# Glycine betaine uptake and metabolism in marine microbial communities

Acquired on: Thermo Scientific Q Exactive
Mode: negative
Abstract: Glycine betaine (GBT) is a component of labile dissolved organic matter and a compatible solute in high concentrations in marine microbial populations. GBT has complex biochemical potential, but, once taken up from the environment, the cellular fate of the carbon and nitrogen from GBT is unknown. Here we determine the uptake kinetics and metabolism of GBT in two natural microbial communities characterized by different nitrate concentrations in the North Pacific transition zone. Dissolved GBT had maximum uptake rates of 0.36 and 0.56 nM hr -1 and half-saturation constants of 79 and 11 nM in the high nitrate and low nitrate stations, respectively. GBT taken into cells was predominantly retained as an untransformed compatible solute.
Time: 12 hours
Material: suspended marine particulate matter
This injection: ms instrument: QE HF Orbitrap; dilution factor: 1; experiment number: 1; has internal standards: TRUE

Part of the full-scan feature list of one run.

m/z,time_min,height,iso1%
111.0552,11.63,6.2e5,-
99.0188,11.63,5.6e5,-
98.0235,11.63,5.6e5,-
65.9972,11.63,5.4e5,-
198.0778,11.63,5.4e5,-
189.0775,11.63,5.2e5,-
138.0661,11.63,5.2e5,-
147.0666,11.63,5.1e5,-
97.0395,11.63,4.9e5,-
108.0191,11.63,4.9e5,-
162.0664,11.63,4.9e5,-
86.0235,11.63,4.5e5,-
110.0347,11.63,4.2e5,-
121.0395,11.63,4.1e5,-
146.0713,11.63,3.6e5,-
202.0728,11.63,3.3e5,-
114.0185,11.63,3.3e5,-
144.0557,11.63,3.1e5,-
161.0452,11.63,3.1e5,-
134.0713,11.63,2.9e5,-
96.0555,11.63,2.9e5,-
116.0242,11.63,2.5e5,-
111.0188,11.63,2.5e5,-
100.0392,11.63,2.5e5,-
84.0078,11.63,2.4e5,-
152.0455,11.63,2.3e5,-
173.0457,11.63,2.3e5,-
119.0603,11.63,2.2e5,-
190.0729,11.63,2.2e5,-
137.0346,11.63,2.2e5,-
216.0886,11.63,2.2e5,-
197.0214,11.63,2.2e5,-
146.0349,11.63,2.1e5,-
166.0613,11.63,1.9e5,-
191.0932,11.63,1.8e5,-
119.0239,11.63,1.8e5,-
127.0501,11.63,1.6e5,-
133.0396,11.63,1.6e5,-
162.9591,11.63,1.6e5,-
135.0553,11.63,1.4e5,-
204.0885,11.63,1.2e5,-
194.9050,11.65,1.5e5,-
72.9918,11.65,1.2e5,-
61.0035,11.66,4.0e5,-
213.0725,11.66,1.8e5,-
105.9347,11.66,1.1e5,-
118.0399,11.68,5.2e5,-
61.0051,11.68,2.1e5,-
200.0935,11.68,1.9e5,-
158.0463,11.68,1.3e5,-
133.0508,11.69,5.5e5,-
87.0187,11.69,1.9e5,-
94.0286,11.69,1.5e5,-
60.9779,11.73,2.0e5,-
560.8760,11.74,1.4e5,-
168.0269,11.76,3.0e5,-
210.0589,11.77,2.2e5,-
339.0367,11.77,1.6e5,-
60.9573,11.79,2.7e5,-
186.0251,11.80,1.9e5,-
128.0341,11.82,6.1e5,-
194.9962,11.82,2.0e5,-
500.2025,11.82,1.9e5,-
211.0372,11.84,5.8e5,-
102.0548,11.84,5.5e5,-
60.9564,11.84,3.5e5,-
147.0482,11.85,2.4e5,-
671.2124,11.85,1.3e5,-
60.8695,11.87,6.5e5,-
416.1448,11.87,6.0e5,-
389.1257,11.88,1.6e5,-
375.1186,11.88,1.5e5,-
156.9421,11.88,1.5e5,-
355.1533,11.88,1.2e5,-
136.0505,11.90,9.0e5,-
68.0129,11.90,8.8e5,-
131.0350,11.90,7.9e5,-
92.0241,11.90,7.7e5,-
82.0398,11.90,7.7e5,-
163.0616,11.90,7.7e5,-
120.0555,11.90,7.6e5,-
130.0399,11.90,7.3e5,-
122.0348,11.90,7.2e5,-
82.0286,11.90,7.2e5,-
134.0349,11.90,7.0e5,-
105.0445,11.90,6.8e5,-
157.0509,11.90,6.6e5,-
352.1458,11.90,6.5e5,-
95.0239,11.90,6.4e5,-
123.0552,11.90,5.6e5,-
133.0508,11.90,5.4e5,-
121.0507,11.90,5.4e5,-
124.0504,11.90,5.1e5,-
171.0666,11.90,5.0e5,-
186.0778,11.90,4.9e5,-
175.0616,11.90,4.6e5,-
111.0552,11.90,4.5e5,-
97.0395,11.90,2.6e5,-
227.8081,11.90,2.4e5,-
375.1310,11.90,2.2e5,-
125.8988,11.90,9.5e4,-
103.9977,11.91,1.5e5,-
341.1090,11.93,1.7e5,-
108.0191,11.98,3.6e5,-
92.0493,11.98,1.6e5,-
214.0480,11.99,5.4e5,-
61.0269,11.99,3.5e5,-
88.0027,11.99,1.8e5,-
88.0391,11.99,1.7e5,-
237.1242,11.99,1.2e5,-
60.8694,12.01,8.2e5,-
132.0291,12.04,3.7e5,-
73.0282,12.04,3.2e5,-
101.0343,12.05,1.3e5,-
61.0020,12.07,7.6e5,-
160.0607,12.07,1.3e5,-
227.8102,12.08,2.2e5,-
171.0152,12.13,7.7e5,-
147.0288,12.13,3.5e5,-
129.0910,12.13,1.2e5,-
117.0181,12.15,8.8e5,-
77.0533,12.15,3.2e5,-
131.0352,12.16,9.5e5,-
120.0555,12.16,7.9e5,-
121.0508,12.16,6.7e5,-
118.0399,12.16,6.3e5,-
122.0348,12.16,6.2e5,-
130.0399,12.16,5.9e5,-
133.0509,12.16,5.8e5,-
159.0666,12.16,5.4e5,-
134.0349,12.16,5.4e5,-
105.0445,12.16,5.3e5,-
175.0617,12.16,3.7e5,-
147.0666,12.16,3.5e5,-
198.0779,12.16,2.8e5,-
149.0458,12.16,2.4e5,-
560.8752,12.16,2.0e5,-
80.9155,12.16,1.9e5,-
120.0370,12.16,1.3e5,-
136.0505,12.18,5.8e5,-
177.0774,12.18,2.6e5,-
145.0132,12.20,2.3e5,-
60.8695,12.21,8.1e5,-
114.9350,12.21,2.4e5,-
138.0185,12.21,1.4e5,-
171.0667,12.23,6.2e5,-
186.0778,12.23,4.2e5,-
110.0347,12.23,3.1e5,-
100.0028,12.23,1.1e5,-
227.8077,12.24,2.1e5,-
60.9565,12.26,3.3e5,-
61.0165,12.28,9.2e5,-
60.9672,12.29,4.9e5,-
61.0269,12.29,3.3e5,-
222.9144,12.31,1.4e5,-
85.0283,12.31,1.2e5,-
136.0505,12.32,6.9e5,-
92.0242,12.32,6.5e5,-
163.0616,12.32,6.1e5,-
120.0555,12.32,5.6e5,-
122.0348,12.32,5.3e5,-
82.0286,12.32,5.3e5,-
121.0507,12.32,5.1e5,-
132.9832,12.32,2.3e5,-
193.0713,12.32,2.2e5,-
115.0389,12.32,2.0e5,-
61.0072,12.32,1.8e5,-
111.0187,12.32,1.7e5,-
65.0133,12.34,6.6e5,-
131.0352,12.34,6.1e5,-
148.0506,12.34,5.8e5,-
134.0349,12.34,4.6e5,-
150.0663,12.34,4.5e5,-
105.0445,12.34,4.4e5,-
123.0552,12.34,4.0e5,-
95.0239,12.34,3.9e5,-
107.0238,12.34,3.1e5,-
128.0341,12.36,1.6e5,-
181.0135,12.37,1.6e5,-
171.0056,12.39,2.3e5,-
560.8756,12.39,1.2e5,-
105.9347,12.39,1.0e5,-
61.0271,12.44,2.8e5,-
246.9297,12.44,1.6e5,-
141.0004,12.44,9.3e4,-
129.0910,12.45,1.1e5,-
166.0217,12.47,2.2e5,-
280.9053,12.48,1.7e5,-
135.9441,12.48,1.2e5,-
227.8073,12.50,2.1e5,-
93.0081,12.50,2.1e5,-
161.0457,12.50,9.0e4,-
121.0283,12.52,5.3e5,-
100.9844,12.53,3.7e5,-
117.0181,12.53,1.7e5,-
122.9664,12.53,1.2e5,-
101.0232,12.53,1.1e5,-
61.0013,12.55,1.0e6,-
138.0185,12.55,1.4e5,-
162.9590,12.55,1.3e5,-
